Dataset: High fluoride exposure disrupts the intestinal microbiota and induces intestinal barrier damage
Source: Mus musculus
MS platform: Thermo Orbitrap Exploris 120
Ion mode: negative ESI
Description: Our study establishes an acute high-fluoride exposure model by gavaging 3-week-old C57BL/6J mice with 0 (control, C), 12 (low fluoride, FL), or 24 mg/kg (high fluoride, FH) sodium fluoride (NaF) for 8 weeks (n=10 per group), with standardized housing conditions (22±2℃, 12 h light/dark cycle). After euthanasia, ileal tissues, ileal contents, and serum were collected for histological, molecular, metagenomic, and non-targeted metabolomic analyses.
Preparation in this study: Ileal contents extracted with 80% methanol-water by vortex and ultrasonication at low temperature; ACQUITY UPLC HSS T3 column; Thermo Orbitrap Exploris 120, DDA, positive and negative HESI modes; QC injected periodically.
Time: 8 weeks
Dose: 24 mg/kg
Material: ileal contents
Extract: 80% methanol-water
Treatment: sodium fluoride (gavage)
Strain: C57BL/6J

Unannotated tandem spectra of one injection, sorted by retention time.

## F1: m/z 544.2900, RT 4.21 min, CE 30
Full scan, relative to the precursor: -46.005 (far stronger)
96.9600(1) 297.1189(1) 464.3004(4) 544.2965(100)

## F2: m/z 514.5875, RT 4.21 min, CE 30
514.0804(1) 514.2826(100) 514.4431(1) 514.4835(1)

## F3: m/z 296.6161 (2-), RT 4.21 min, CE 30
96.9599(34) 98.9558(4) 296.6164(86) 298.1172(100) 496.2746(12) 497.2755(30) 498.2770(8)

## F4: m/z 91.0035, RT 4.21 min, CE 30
44.9981(100)

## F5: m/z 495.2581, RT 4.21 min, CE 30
54.9185(1) 55.0299(4) 495.2598(100)

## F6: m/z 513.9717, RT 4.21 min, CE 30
57.1436(100)

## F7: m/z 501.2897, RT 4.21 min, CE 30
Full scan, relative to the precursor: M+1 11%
500.2905(43) 501.0962(1) 501.2901(100) 501.4845(1)

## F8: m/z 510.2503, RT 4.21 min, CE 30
56.6957(4) 510.2511(100)

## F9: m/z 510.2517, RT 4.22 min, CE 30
56.6957(4) 510.2515(100)

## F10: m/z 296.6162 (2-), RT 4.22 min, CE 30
96.9598(27) 296.6164(55) 298.1172(100) 496.2723(9) 497.2773(24) 498.2725(6)

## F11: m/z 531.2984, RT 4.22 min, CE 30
59.0343(3) 122.9755(11) 171.0064(1) 297.1203(1) 513.2693(1) 531.2943(100)

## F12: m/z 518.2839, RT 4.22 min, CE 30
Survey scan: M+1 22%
517.2864(34) 518.0821(1) 518.2866(100) 518.4933(1)

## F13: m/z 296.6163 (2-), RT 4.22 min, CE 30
96.9599(35) 296.6163(72) 298.1171(100) 298.6165(5) 496.2711(11) 497.2769(30) 498.2734(10)

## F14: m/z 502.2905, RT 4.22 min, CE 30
55.7002(2) 55.8113(3) 502.2918(100)

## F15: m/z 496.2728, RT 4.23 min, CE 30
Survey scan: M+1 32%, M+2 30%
495.2628(1) 496.0808(1) 496.1195(1) 496.2719(100) 496.4207(1) 496.4633(1)

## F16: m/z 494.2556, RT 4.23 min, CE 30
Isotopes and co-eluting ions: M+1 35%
54.9184(4) 494.2562(100)

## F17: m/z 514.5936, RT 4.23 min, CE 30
57.1436(100)

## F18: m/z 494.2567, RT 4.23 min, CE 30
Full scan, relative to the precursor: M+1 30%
54.9184(4) 494.2564(100)

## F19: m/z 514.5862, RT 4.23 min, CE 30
514.0800(1) 514.2824(100) 514.4423(1) 514.4827(1)

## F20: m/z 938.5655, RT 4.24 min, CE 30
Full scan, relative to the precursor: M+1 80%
514.2820(100) 515.2853(6)

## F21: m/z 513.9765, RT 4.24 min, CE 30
513.2735(1) 514.0803(1) 514.2825(100) 514.4429(1)

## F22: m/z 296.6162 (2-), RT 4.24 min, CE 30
96.9599(33) 296.6164(80) 298.1171(100) 496.2751(11) 497.2756(27) 498.2733(8)

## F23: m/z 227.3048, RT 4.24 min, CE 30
51.0625(40) 79.9575(78) 80.9651(48) 181.0704(51) 188.0319(100)

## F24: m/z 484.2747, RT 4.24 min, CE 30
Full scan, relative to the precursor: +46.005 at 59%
96.9602(1) 484.2735(100)

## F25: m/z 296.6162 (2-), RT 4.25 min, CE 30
96.9600(8) 98.9560(4) 298.1169(100) 298.6163(22) 496.2733(4) 497.2734(3) 498.2752(8) 499.2746(2)

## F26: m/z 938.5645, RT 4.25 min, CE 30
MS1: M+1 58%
514.2830(100) 515.2863(58) 516.2839(4)

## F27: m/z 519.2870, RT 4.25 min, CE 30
57.5887(1) 57.6999(3) 519.2886(100)

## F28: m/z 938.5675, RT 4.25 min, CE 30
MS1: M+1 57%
514.2822(100) 515.2856(7)

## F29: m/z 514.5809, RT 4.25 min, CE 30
514.0801(1) 514.2824(100) 514.4424(1) 514.4830(1)

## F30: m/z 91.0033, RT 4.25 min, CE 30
44.9981(100)

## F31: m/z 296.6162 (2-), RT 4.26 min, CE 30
96.9600(35) 296.6162(100) 298.1173(97) 496.2735(13) 497.2759(25) 498.2717(7)

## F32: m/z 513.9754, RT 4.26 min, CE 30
513.2746(1) 514.0799(1) 514.2825(100) 514.4432(1)

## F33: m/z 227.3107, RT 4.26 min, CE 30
79.9573(100) 80.9650(91) 113.9301(45) 181.0713(84) 188.0307(94)

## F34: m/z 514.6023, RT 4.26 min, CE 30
57.1436(100)

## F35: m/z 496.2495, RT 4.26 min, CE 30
496.0810(1) 496.1197(1) 496.2718(100) 496.4638(1)

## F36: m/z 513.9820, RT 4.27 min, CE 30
57.1436(100)

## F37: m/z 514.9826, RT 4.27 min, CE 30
514.0803(1) 514.2825(100) 514.4431(1) 514.4835(1) 515.2863(25)

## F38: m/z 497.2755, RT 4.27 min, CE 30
496.2722(49) 497.0820(1) 497.2750(100) 497.4638(1)

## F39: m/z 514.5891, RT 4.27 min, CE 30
514.0804(1) 514.2824(100) 514.4426(1) 514.4840(1)

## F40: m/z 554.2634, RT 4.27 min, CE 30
124.0076(3) 514.2831(100) 514.3824(3) 515.2864(23)

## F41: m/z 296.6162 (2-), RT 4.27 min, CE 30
96.9599(32) 296.6163(98) 298.1167(100) 496.2733(14) 497.2753(27) 498.2744(7)

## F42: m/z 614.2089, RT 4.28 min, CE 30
116.9282(32) 117.9284(8) 164.8952(14) 165.8951(3) 512.2676(49) 513.2708(43) 514.2288(5) 515.2236(8) 561.1787(4) 578.1876(15) 579.1898(39) 596.1960(7) 597.2002(16) 614.2078(100)

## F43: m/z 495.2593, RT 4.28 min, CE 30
54.9185(1) 55.0262(1) 55.0299(4) 495.2596(100)

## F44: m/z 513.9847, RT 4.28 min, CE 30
513.2712(1) 514.0806(1) 514.2826(100) 514.4835(1)

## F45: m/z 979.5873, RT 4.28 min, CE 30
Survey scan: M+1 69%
514.2825(100) 515.2863(6)

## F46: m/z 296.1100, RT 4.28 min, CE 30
79.9574(2) 96.9599(100) 123.9573(2) 229.1694(2) 296.1105(24)

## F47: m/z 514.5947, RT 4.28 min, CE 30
514.0804(1) 514.2824(100) 514.4425(1) 514.4847(1)

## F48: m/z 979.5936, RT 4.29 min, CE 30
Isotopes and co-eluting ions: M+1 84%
514.2826(100) 515.2858(6)

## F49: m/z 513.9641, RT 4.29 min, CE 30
57.1436(100)

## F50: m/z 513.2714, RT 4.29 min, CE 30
56.9197(3) 57.0312(4) 513.2708(100)

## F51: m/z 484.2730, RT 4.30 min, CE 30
53.8091(4) 484.2731(100)

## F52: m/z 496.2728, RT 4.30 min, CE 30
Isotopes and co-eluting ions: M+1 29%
495.2623(1) 496.0818(1) 496.1195(1) 496.2719(100) 496.4632(1)

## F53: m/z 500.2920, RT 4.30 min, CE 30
499.2915(21) 500.0941(1) 500.2892(100) 500.4841(1)

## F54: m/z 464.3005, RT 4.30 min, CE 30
74.0246(7) 96.9599(1) 152.9955(1) 171.0060(1) 464.3004(100)

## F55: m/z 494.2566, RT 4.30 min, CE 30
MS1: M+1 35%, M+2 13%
54.9147(1) 54.9184(4) 494.2560(100)

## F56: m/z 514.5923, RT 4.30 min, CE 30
57.1436(100)

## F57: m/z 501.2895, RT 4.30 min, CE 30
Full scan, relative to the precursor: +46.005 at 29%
297.1182(4) 501.2903(100)

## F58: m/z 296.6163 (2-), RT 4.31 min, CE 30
96.9599(9) 98.9559(4) 298.1169(100) 298.6168(24) 496.2719(5) 497.2769(3) 498.2738(7) 499.2779(2)

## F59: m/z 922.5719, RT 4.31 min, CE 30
307.1903(7) 325.2008(4) 407.1733(20) 498.2865(5) 514.2831(100) 515.2860(11)

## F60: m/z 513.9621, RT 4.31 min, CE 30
57.1436(100)

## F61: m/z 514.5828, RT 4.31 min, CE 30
57.1437(100)

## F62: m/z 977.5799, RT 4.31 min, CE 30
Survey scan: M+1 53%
514.2823(100) 515.2857(6)

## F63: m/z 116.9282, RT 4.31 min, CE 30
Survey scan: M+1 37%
73.0294(5) 99.0086(1) 99.9257(2) 116.9283(100)

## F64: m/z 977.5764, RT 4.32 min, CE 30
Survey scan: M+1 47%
514.2827(100) 515.2858(3)

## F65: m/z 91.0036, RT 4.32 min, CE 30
44.9981(100)

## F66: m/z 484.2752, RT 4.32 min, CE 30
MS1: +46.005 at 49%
53.8092(4) 484.2739(100)

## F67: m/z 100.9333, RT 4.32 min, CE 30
57.0345(1) 59.0138(1) 73.0293(3) 100.9334(100)

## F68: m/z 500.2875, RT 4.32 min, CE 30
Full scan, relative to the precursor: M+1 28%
499.2915(19) 500.0956(1) 500.2893(100) 500.4847(1)

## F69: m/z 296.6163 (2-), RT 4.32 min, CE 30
96.9600(7) 98.9558(4) 298.1169(100) 298.6169(24) 496.2706(5) 498.2735(7)

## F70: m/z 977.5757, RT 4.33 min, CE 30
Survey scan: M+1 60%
514.2830(100) 515.2855(63) 516.2839(4)

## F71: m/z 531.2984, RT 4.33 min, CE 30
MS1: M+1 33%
59.0300(1) 59.0342(4) 531.2970(100)

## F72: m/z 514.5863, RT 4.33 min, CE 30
57.1436(100)

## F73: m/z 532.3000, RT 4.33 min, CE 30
59.0343(2) 297.1189(1) 514.2786(1) 532.3024(100)

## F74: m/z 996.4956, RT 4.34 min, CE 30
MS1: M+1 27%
496.2726(4) 498.2880(4) 514.2827(100) 515.2863(7)

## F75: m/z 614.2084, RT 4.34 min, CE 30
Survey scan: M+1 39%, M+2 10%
116.9283(73) 117.9282(20) 164.8954(23) 166.8909(11) 512.2675(57) 513.2708(98) 514.2714(99) 516.2256(16) 568.1855(12) 570.2021(57) 579.1901(47) 580.1892(100) 597.1968(18) 598.1978(38)

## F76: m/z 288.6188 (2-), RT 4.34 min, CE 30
79.9571(1) 80.9650(1) 96.9600(4) 288.6185(100) 478.2620(1) 479.2660(2) 480.2752(2)

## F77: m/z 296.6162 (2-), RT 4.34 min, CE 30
96.9599(29) 296.6164(56) 298.1170(100) 298.6157(6) 496.2741(11) 497.2757(27) 498.2762(8)

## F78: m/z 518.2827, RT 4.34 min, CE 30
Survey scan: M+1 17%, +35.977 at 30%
297.1165(1) 518.2867(100)

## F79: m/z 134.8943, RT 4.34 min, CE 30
134.8670(4) 134.8943(100) 134.9215(1)

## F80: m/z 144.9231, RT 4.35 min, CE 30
100.9334(100) 101.9337(3)

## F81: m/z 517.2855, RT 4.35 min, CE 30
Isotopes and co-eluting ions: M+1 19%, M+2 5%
516.2855(27) 517.0825(1) 517.2856(100) 517.4900(1)

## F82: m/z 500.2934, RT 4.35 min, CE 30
297.1177(1) 500.2892(100)

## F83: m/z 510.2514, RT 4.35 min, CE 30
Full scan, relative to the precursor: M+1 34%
56.6956(4) 296.6158(1) 510.2503(100)

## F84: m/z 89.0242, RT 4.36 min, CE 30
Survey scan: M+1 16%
41.0033(2) 43.0189(15) 59.0138(3) 71.0136(1) 87.0086(1) 89.0242(100)

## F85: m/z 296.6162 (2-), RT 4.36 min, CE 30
96.9599(8) 98.9558(4) 298.1170(100) 298.6165(23) 496.2717(5) 497.2805(3) 498.2755(8)

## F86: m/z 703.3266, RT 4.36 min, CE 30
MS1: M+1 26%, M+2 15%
496.2720(1) 527.2525(1) 703.3242(100)

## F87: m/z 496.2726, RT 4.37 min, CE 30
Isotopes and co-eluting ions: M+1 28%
496.0809(1) 496.1196(1) 496.2719(100) 496.4627(1)

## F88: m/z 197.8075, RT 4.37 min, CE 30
160.8419(24) 162.8388(60) 197.8076(100)

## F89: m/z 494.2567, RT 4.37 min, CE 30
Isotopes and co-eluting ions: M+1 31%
54.9184(4) 464.3038(1) 494.2548(100)

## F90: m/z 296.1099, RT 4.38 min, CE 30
51.6811(2) 55.1423(3) 74.1512(2) 74.1562(4) 82.1237(2) 96.9599(100) 110.6761(2) 138.8956(3) 227.3043(3) 296.1107(23)

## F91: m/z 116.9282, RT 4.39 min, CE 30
73.0294(3) 99.9255(1) 116.9283(100)
